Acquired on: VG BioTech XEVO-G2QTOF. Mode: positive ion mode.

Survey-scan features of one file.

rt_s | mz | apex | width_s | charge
330 | 566.215 | 9.7e2 | 2 | -
330 | 530.206 | 4.8e2 | 1 | -
330 | 1154.370 | 4.3e2 | 1 | -
330 | 191.143 | 4.7e2 | 1 | -
330 | 1291.348 | 4.3e2 | 1 | -
330 | 567.210 | 3.7e2 | 1 | -
330 | 527.139 | 4.8e2 | 3 | -
330 | 763.136 | 6.0e2 | 2 | -
330 | 500.200 | 3.7e2 | 1 | -
330 | 569.220 | 3.5e2 | 1 | -
330 | 580.198 | 3.5e2 | 2 | -
331 | 481.193 | 4.1e2 | 1 | -
331 | 1071.367 | 5.6e2 | 1 | 1
331 | 761.139 | 3.5e2 | 1 | -
331 | 209.152 | 3.7e2 | 0 | -
331 | 1171.352 | 8.2e2 | 1 | -
331 | 563.196 | 4.6e2 | 1 | -
331 | 628.180 | 3.6e2 | 1 | -
331 | 608.157 | 7.6e2 | 1 | -
331 | 511.196 | 6.4e2 | 1 | -
331 | 763.125 | 6.1e2 | 1 | -
331 | 763.136 | 5.5e2 | 1 | -
332 | 668.191 | 3.4e2 | 1 | -
332 | 608.144 | 5.3e2 | 1 | -
332 | 1250.283 | 9.3e2 | 1 | -
332 | 586.236 | 5.7e2 | 1 | -
332 | 622.204 | 3.6e2 | 3 | -
332 | 511.190 | 4.1e2 | 1 | -
332 | 1290.346 | 3.7e2 | 2 | -
332 | 586.226 | 6.0e2 | 2 | -
332 | 139.111 | 3.6e2 | 1 | -
332 | 568.226 | 8.5e2 | 1 | -
332 | 530.204 | 4.0e2 | 1 | 1
332 | 761.126 | 3.3e2 | 1 | -
333 | 566.202 | 4.6e2 | 1 | -
333 | 551.222 | 3.8e2 | 1 | 1
333 | 568.211 | 7.7e2 | 2 | -
333 | 482.221 | 4.6e2 | 2 | -
333 | 609.155 | 3.3e2 | 1 | -
333 | 621.211 | 8.6e2 | 1 | -
333 | 628.165 | 5.7e2 | 2 | -
333 | 525.271 | 8.9e2 | 3 | -
333 | 566.214 | 6.1e2 | 1 | -
333 | 621.199 | 9.5e2 | 1 | -
333 | 667.180 | 4.2e2 | 1 | -
333 | 211.135 | 3.3e2 | 1 | -
333 | 1170.342 | 6.7e2 | 1 | -
333 | 1250.291 | 6.1e2 | 1 | 1
333 | 163.039 | 4.0e2 | 4 | -
333 | 551.230 | 3.6e2 | 1 | -
333 | 1170.369 | 5.4e2 | 1 | 1
334 | 547.207 | 9.7e2 | 2 | -
334 | 499.192 | 4.7e2 | 1 | 1
334 | 588.260 | 3.4e2 | 1 | -
334 | 503.206 | 3.4e2 | 1 | -
334 | 1152.369 | 4.0e2 | 1 | -
335 | 607.137 | 4.0e2 | 2 | -
335 | 547.214 | 4.2e2 | 2 | -
335 | 763.131 | 5.0e2 | 1 | -
335 | 530.207 | 3.4e2 | 1 | -
335 | 621.222 | 3.3e2 | 1 | -
335 | 511.191 | 3.3e2 | 3 | -
335 | 607.157 | 4.4e2 | 1 | 1
336 | 583.221 | 3.6e2 | 2 | 1
336 | 169.085 | 7.5e2 | 3 | -
336 | 607.147 | 3.6e2 | 1 | -
336 | 547.194 | 4.9e2 | 0 | -
337 | 580.197 | 3.4e2 | 1 | -
337 | 579.174 | 3.9e2 | 2 | -
337 | 130.966 | 3.7e2 | 5 | -
337 | 626.172 | 9.6e2 | 1 | -
337 | 607.142 | 3.4e2 | 3 | 1
338 | 674.230 | 9.1e2 | 3 | -
338 | 580.186 | 3.5e2 | 1 | -
338 | 158.961 | 9.0e2 | 8 | -
338 | 110.020 | 5.4e2 | 2 | -
338 | 674.219 | 6.4e2 | 1 | -
338 | 675.231 | 5.8e2 | 2 | -
338 | 528.211 | 4.9e2 | 1 | -
339 | 607.158 | 3.5e2 | 1 | -
339 | 545.209 | 5.6e2 | 0 | -
339 | 510.183 | 3.6e2 | 1 | -
339 | 648.276 | 3.2e2 | 1 | -
339 | 967.373 | 3.8e2 | 1 | 1
339 | 646.275 | 6.7e2 | 1 | -
339 | 1290.497 | 6.1e2 | 1 | -
339 | 579.183 | 4.0e2 | 1 | -
339 | 967.358 | 3.4e2 | 1 | -
340 | 1290.163 | 8.2e2 | 2 | -
340 | 967.637 | 3.5e2 | 1 | -
340 | 1289.171 | 3.5e2 | 2 | -
340 | 544.207 | 3.9e2 | 1 | -
340 | 967.874 | 3.6e2 | 2 | -
340 | 1290.832 | 5.8e2 | 2 | -
340 | 1290.189 | 5.2e2 | 2 | 1
340 | 169.976 | 3.8e2 | 2 | -
340 | 648.281 | 3.3e2 | 1 | -
340 | 1289.504 | 6.7e2 | 3 | 3
340 | 1290.504 | 6.6e2 | 2 | -
340 | 590.251 | 5.2e2 | 1 | -
341 | 1290.146 | 5.9e2 | 1 | -
341 | 1291.169 | 4.2e2 | 1 | -
341 | 647.265 | 3.9e2 | 2 | -
341 | 139.112 | 3.7e2 | 1 | -
341 | 459.160 | 4.1e2 | 1 | -
341 | 311.575 | 5.3e2 | 1 | -
341 | 545.209 | 5.6e2 | 1 | -
341 | 463.169 | 9.1e2 | 0 | -
341 | 539.197 | 3.7e2 | 1 | -
341 | 545.220 | 7.0e2 | 3 | -
341 | 572.252 | 5.0e2 | 1 | -
341 | 464.175 | 4.5e2 | 1 | -
342 | 311.571 | 4.5e2 | 4 | -
342 | 465.190 | 4.0e2 | 2 | -
342 | 646.276 | 6.4e2 | 0 | -
342 | 303.583 | 3.5e2 | 2 | -
342 | 530.199 | 3.2e2 | 1 | -
342 | 493.183 | 7.2e2 | 3 | -
342 | 545.209 | 6.4e2 | 1 | 1
342 | 618.308 | 5.9e2 | 2 | -
342 | 550.211 | 4.8e2 | 1 | -
342 | 312.572 | 7.2e2 | 4 | 2
342 | 595.181 | 6.3e2 | 2 | -
342 | 572.252 | 5.7e2 | 1 | 1
342 | 566.152 | 5.4e2 | 4 | -
342 | 481.186 | 6.5e2 | 3 | -
342 | 572.245 | 5.4e2 | 1 | -
342 | 1290.488 | 3.3e2 | 2 | -
342 | 333.081 | 4.3e2 | 2 | 2
343 | 550.221 | 5.9e2 | 3 | -
343 | 465.197 | 4.5e2 | 1 | -
343 | 638.325 | 6.4e2 | 3 | -
343 | 595.203 | 3.4e2 | 2 | -
343 | 512.198 | 8.6e2 | 2 | -
343 | 110.020 | 5.2e2 | 2 | -
343 | 324.092 | 3.4e2 | 1 | -
343 | 169.085 | 3.3e2 | 2 | -
345 | 607.246 | 4.5e2 | 2 | -
345 | 595.189 | 4.3e2 | 1 | -
345 | 717.300 | 7.9e2 | 3 | 1
345 | 691.215 | 4.7e2 | 4 | -
345 | 565.211 | 3.5e2 | 4 | -
345 | 661.399 | 3.4e2 | 1 | -
345 | 717.317 | 5.7e2 | 1 | 1
345 | 691.227 | 6.4e2 | 2 | -
346 | 112.018 | 5.2e2 | 4 | -
346 | 549.214 | 4.2e2 | 1 | -
346 | 621.167 | 3.5e2 | 1 | -
346 | 395.332 | 3.9e2 | 1 | 1
347 | 431.220 | 3.9e2 | 1 | -
347 | 549.211 | 4.9e2 | 1 | -
347 | 548.203 | 4.0e2 | 1 | -
347 | 449.238 | 3.6e2 | 2 | -
347 | 650.187 | 8.0e2 | 1 | -
347 | 567.219 | 3.5e2 | 1 | -
348 | 504.219 | 9.1e2 | 1 | -
348 | 606.247 | 5.2e2 | 1 | -
348 | 1119.370 | 4.3e2 | 0 | -
348 | 169.085 | 4.0e2 | 3 | -
348 | 628.277 | 3.3e2 | 1 | -
348 | 747.141 | 6.5e2 | 1 | -
348 | 599.214 | 5.5e2 | 1 | -
348 | 449.230 | 4.9e2 | 2 | -
348 | 749.125 | 4.6e2 | 1 | -
348 | 548.210 | 4.4e2 | 1 | -
348 | 532.206 | 3.7e2 | 0 | -
348 | 1021.369 | 6.4e2 | 1 | -
348 | 1218.342 | 4.1e2 | 1 | -
348 | 581.216 | 3.4e2 | 1 | 1
349 | 612.175 | 9.3e2 | 2 | -
349 | 1040.386 | 5.4e2 | 1 | -
349 | 1140.389 | 5.1e2 | 1 | 1
349 | 153.128 | 4.6e2 | 1 | -
349 | 1140.345 | 9.7e2 | 1 | -
349 | 504.217 | 3.7e2 | 1 | -
349 | 581.195 | 3.3e2 | 1 | -
349 | 513.200 | 6.0e2 | 1 | -
349 | 567.227 | 4.8e2 | 1 | -
349 | 1122.357 | 4.9e2 | 1 | -
349 | 465.193 | 4.3e2 | 1 | -
349 | 749.133 | 4.1e2 | 1 | -
350 | 1022.411 | 6.1e2 | 2 | -
350 | 1141.353 | 5.0e2 | 2 | 1
350 | 1218.296 | 4.9e2 | 1 | -
350 | 547.193 | 4.7e2 | 1 | -
350 | 486.213 | 3.8e2 | 1 | -
350 | 1040.400 | 8.5e2 | 3 | -
350 | 563.192 | 4.4e2 | 3 | -
350 | 1234.350 | 3.5e2 | 1 | -
350 | 459.149 | 3.3e2 | 1 | -
350 | 597.218 | 6.4e2 | 1 | -
350 | 747.148 | 4.9e2 | 1 | -
350 | 460.168 | 3.3e2 | 1 | -
350 | 570.228 | 4.1e2 | 1 | -
350 | 503.211 | 9.1e2 | 1 | -
350 | 1219.332 | 4.3e2 | 3 | -
350 | 465.185 | 3.7e2 | 1 | -
350 | 1023.401 | 4.0e2 | 1 | -
350 | 747.120 | 3.7e2 | 1 | -
350 | 1041.409 | 3.3e2 | 3 | -
350 | 747.133 | 5.1e2 | 3 | -
350 | 497.212 | 3.8e2 | 1 | -
350 | 163.038 | 3.7e2 | 4 | -
351 | 486.209 | 3.8e2 | 1 | -
351 | 527.188 | 4.4e2 | 1 | -
351 | 612.265 | 4.8e2 | 1 | -
351 | 1122.388 | 3.8e2 | 1 | 1
351 | 591.153 | 6.1e2 | 4 | -
351 | 1219.316 | 5.3e2 | 4 | -
351 | 486.215 | 3.2e2 | 1 | -
351 | 745.137 | 3.5e2 | 3 | -
351 | 749.124 | 3.5e2 | 1 | -
351 | 1122.366 | 5.1e2 | 1 | -
351 | 648.273 | 4.5e2 | 1 | -
352 | 747.155 | 4.1e2 | 1 | -
352 | 652.205 | 3.7e2 | 1 | -
352 | 1121.391 | 6.2e2 | 1 | -
352 | 1219.350 | 4.9e2 | 2 | -
352 | 648.286 | 7.1e2 | 1 | -
352 | 1141.386 | 3.6e2 | 1 | -
352 | 513.202 | 8.6e2 | 1 | -
352 | 501.218 | 3.4e2 | 3 | -
352 | 493.186 | 8.4e2 | 4 | -
352 | 527.189 | 3.9e2 | 1 | -
352 | 1141.366 | 6.2e2 | 1 | -
352 | 509.174 | 5.2e2 | 2 | -
353 | 609.107 | 6.0e2 | 2 | -
353 | 749.135 | 3.6e2 | 1 | -
353 | 643.391 | 5.6e2 | 1 | -
353 | 1040.392 | 6.4e2 | 1 | -
353 | 1217.288 | 5.5e2 | 1 | -
353 | 652.183 | 3.5e2 | 1 | -
353 | 591.147 | 4.5e2 | 2 | 1
353 | 652.193 | 3.6e2 | 2 | -
353 | 1021.390 | 9.2e2 | 2 | -
354 | 909.448 | 4.4e2 | 1 | -
354 | 651.212 | 3.8e2 | 1 | -
354 | 747.137 | 7.5e2 | 5 | -
354 | 1217.336 | 6.6e2 | 0 | 1
354 | 632.293 | 3.5e2 | 1 | -
354 | 651.188 | 7.8e2 | 2 | -
354 | 612.157 | 6.4e2 | 2 | -
355 | 528.219 | 3.4e2 | 1 | -
355 | 567.229 | 4.0e2 | 2 | 1
355 | 1121.334 | 4.0e2 | 1 | -
355 | 747.122 | 3.3e2 | 1 | -
355 | 1039.389 | 4.5e2 | 1 | -
355 | 169.087 | 3.4e2 | 1 | -
355 | 1119.379 | 6.3e2 | 1 | -
355 | 530.201 | 4.4e2 | 1 | -
355 | 749.129 | 4.7e2 | 2 | -
356 | 1120.332 | 4.5e2 | 1 | -
356 | 163.040 | 4.7e2 | 1 | -
356 | 169.086 | 3.4e2 | 2 | -
356 | 530.216 | 3.4e2 | 2 | -
356 | 909.432 | 8.2e2 | 1 | -
356 | 163.039 | 4.4e2 | 3 | -
356 | 612.157 | 5.4e2 | 1 | -
356 | 927.461 | 4.1e2 | 1 | -
356 | 892.449 | 3.7e2 | 1 | -
357 | 625.370 | 4.2e2 | 1 | 1
357 | 661.401 | 5.9e2 | 2 | -
357 | 644.380 | 5.4e2 | 2 | -
357 | 537.215 | 5.6e2 | 3 | -
357 | 203.178 | 4.0e2 | 1 | -
357 | 625.375 | 4.9e2 | 2 | -
357 | 661.392 | 5.3e2 | 2 | -
357 | 891.436 | 7.7e2 | 1 | -
357 | 529.192 | 3.4e2 | 1 | 1
357 | 565.191 | 4.0e2 | 3 | -
358 | 650.177 | 4.7e2 | 1 | -
358 | 662.268 | 3.6e2 | 1 | -
358 | 600.296 | 3.5e2 | 1 | -
358 | 909.461 | 5.8e2 | 1 | -
359 | 661.396 | 3.8e2 | 1 | -
359 | 529.189 | 4.8e2 | 2 | -
359 | 662.284 | 3.3e2 | 1 | -
359 | 662.265 | 7.6e2 | 2 | -
359 | 650.191 | 3.2e2 | 1 | -
360 | 169.977 | 3.8e2 | 2 | -
361 | 512.196 | 3.4e2 | 1 | -
361 | 566.153 | 4.8e2 | 1 | -
361 | 526.209 | 3.6e2 | 2 | -
361 | 566.145 | 4.8e2 | 2 | -
361 | 545.214 | 8.7e2 | 1 | -
361 | 303.567 | 4.1e2 | 3 | -
362 | 570.240 | 4.8e2 | 2 | -
362 | 550.215 | 3.8e2 | 1 | -
362 | 1070.393 | 3.9e2 | 1 | -
362 | 1070.427 | 3.5e2 | 1 | -
362 | 573.256 | 3.8e2 | 2 | -
363 | 511.185 | 9.3e2 | 1 | -
363 | 110.019 | 3.4e2 | 1 | -
363 | 565.210 | 3.5e2 | 1 | -
363 | 211.132 | 4.4e2 | 2 | -
364 | 130.966 | 3.6e2 | 2 | -
364 | 563.177 | 3.6e2 | 1 | -
364 | 623.187 | 3.5e2 | 1 | 1
364 | 572.257 | 5.2e2 | 2 | -
365 | 128.950 | 3.3e2 | 4 | -
365 | 609.156 | 7.3e2 | 2 | -
365 | 483.200 | 5.0e2 | 1 | -
365 | 563.191 | 5.6e2 | 1 | -
365 | 623.204 | 6.7e2 | 2 | -
366 | 609.165 | 6.7e2 | 1 | -
368 | 110.020 | 5.0e2 | 3 | -
368 | 623.187 | 3.3e2 | 1 | -
368 | 609.158 | 5.0e2 | 1 | -
368 | 163.041 | 4.6e2 | 1 | -
369 | 515.232 | 4.0e2 | 1 | -
369 | 497.219 | 8.1e2 | 3 | 1
369 | 560.284 | 4.4e2 | 2 | -
369 | 169.977 | 4.5e2 | 5 | -
369 | 609.174 | 4.3e2 | 1 | -
370 | 110.019 | 5.2e2 | 1 | -
370 | 515.220 | 4.8e2 | 2 | -
370 | 553.187 | 4.4e2 | 1 | 1
370 | 532.252 | 5.6e2 | 0 | -
371 | 186.957 | 3.3e2 | 7 | -
371 | 609.166 | 4.2e2 | 3 | -
371 | 634.304 | 3.8e2 | 1 | -
371 | 532.248 | 3.4e2 | 0 | -
371 | 609.157 | 5.6e2 | 2 | -
371 | 226.180 | 4.8e2 | 3 | -
372 | 493.186 | 5.2e2 | 3 | -
372 | 546.235 | 4.2e2 | 3 | -
373 | 609.172 | 3.6e2 | 3 | -
374 | 675.243 | 5.2e2 | 2 | -
374 | 541.208 | 4.6e2 | 3 | -
374 | 609.161 | 3.3e2 | 2 | -
374 | 163.039 | 3.8e2 | 4 | -
376 | 674.242 | 8.5e2 | 2 | -
376 | 674.218 | 7.0e2 | 1 | -
377 | 186.956 | 3.9e2 | 3 | -
378 | 708.383 | 9.6e2 | 1 | -
378 | 424.295 | 3.6e2 | 2 | 1
378 | 128.951 | 3.3e2 | 4 | -
378 | 441.296 | 4.9e2 | 1 | -
379 | 572.253 | 8.1e2 | 1 | -
379 | 709.373 | 6.9e2 | 1 | -
379 | 511.195 | 4.1e2 | 1 | -
379 | 163.039 | 3.7e2 | 2 | -
379 | 121.103 | 4.0e2 | 1 | -
379 | 169.977 | 4.1e2 | 1 | -
379 | 169.123 | 3.3e2 | 1 | -
380 | 1070.412 | 4.5e2 | 2 | -
380 | 303.568 | 4.6e2 | 1 | -
380 | 121.101 | 5.2e2 | 3 | -
380 | 511.202 | 4.0e2 | 1 | -
380 | 570.231 | 4.0e2 | 2 | -
380 | 570.243 | 5.1e2 | 1 | -
380 | 566.153 | 3.3e2 | 1 | -
380 | 511.191 | 3.9e2 | 2 | -
381 | 523.196 | 5.8e2 | 3 | -
381 | 545.213 | 4.9e2 | 1 | -
381 | 511.187 | 4.4e2 | 1 | -
382 | 707.350 | 3.4e2 | 1 | -
382 | 529.301 | 3.4e2 | 1 | -
383 | 707.363 | 4.6e2 | 0 | -
383 | 153.127 | 3.9e2 | 4 | -
383 | 110.020 | 4.2e2 | 5 | -
383 | 516.257 | 3.9e2 | 1 | -
384 | 521.197 | 8.5e2 | 1 | 1
384 | 184.982 | 3.5e2 | 2 | -
384 | 528.296 | 9.8e2 | 4 | -
384 | 483.240 | 4.1e2 | 1 | -
384 | 467.227 | 3.7e2 | 1 | -
384 | 500.267 | 8.8e2 | 2 | -
385 | 521.193 | 7.3e2 | 2 | 1
385 | 509.176 | 3.4e2 | 1 | -
385 | 565.216 | 7.7e2 | 3 | -
385 | 594.258 | 3.5e2 | 2 | -
387 | 594.247 | 5.0e2 | 1 | 1
387 | 553.243 | 7.6e2 | 0 | -
387 | 674.231 | 4.6e2 | 1 | 1
387 | 591.209 | 3.5e2 | 1 | -
387 | 590.199 | 4.0e2 | 1 | -
387 | 110.021 | 3.3e2 | 3 | -
387 | 709.387 | 7.1e2 | 1 | -
388 | 590.219 | 4.9e2 | 1 | -
388 | 710.386 | 5.3e2 | 1 | -
388 | 691.365 | 9.2e2 | 2 | 1
388 | 710.372 | 6.1e2 | 2 | 1
388 | 692.373 | 5.2e2 | 2 | -
389 | 531.191 | 3.3e2 | 1 | 1
389 | 153.125 | 3.9e2 | 2 | -
389 | 535.250 | 3.7e2 | 1 | -
389 | 443.315 | 8.0e2 | 4 | -
389 | 547.204 | 4.0e2 | 1 | -
389 | 425.310 | 8.5e2 | 1 | -
389 | 169.978 | 3.6e2 | 1 | -
390 | 535.243 | 4.1e2 | 1 | -
390 | 530.186 | 7.5e2 | 1 | -
390 | 535.236 | 4.6e2 | 1 | -
391 | 110.020 | 4.1e2 | 3 | -
391 | 153.127 | 4.2e2 | 3 | -
392 | 565.211 | 7.8e2 | 3 | -
392 | 590.210 | 3.4e2 | 1 | -
392 | 565.228 | 4.1e2 | 1 | -
393 | 153.131 | 3.4e2 | 1 | -
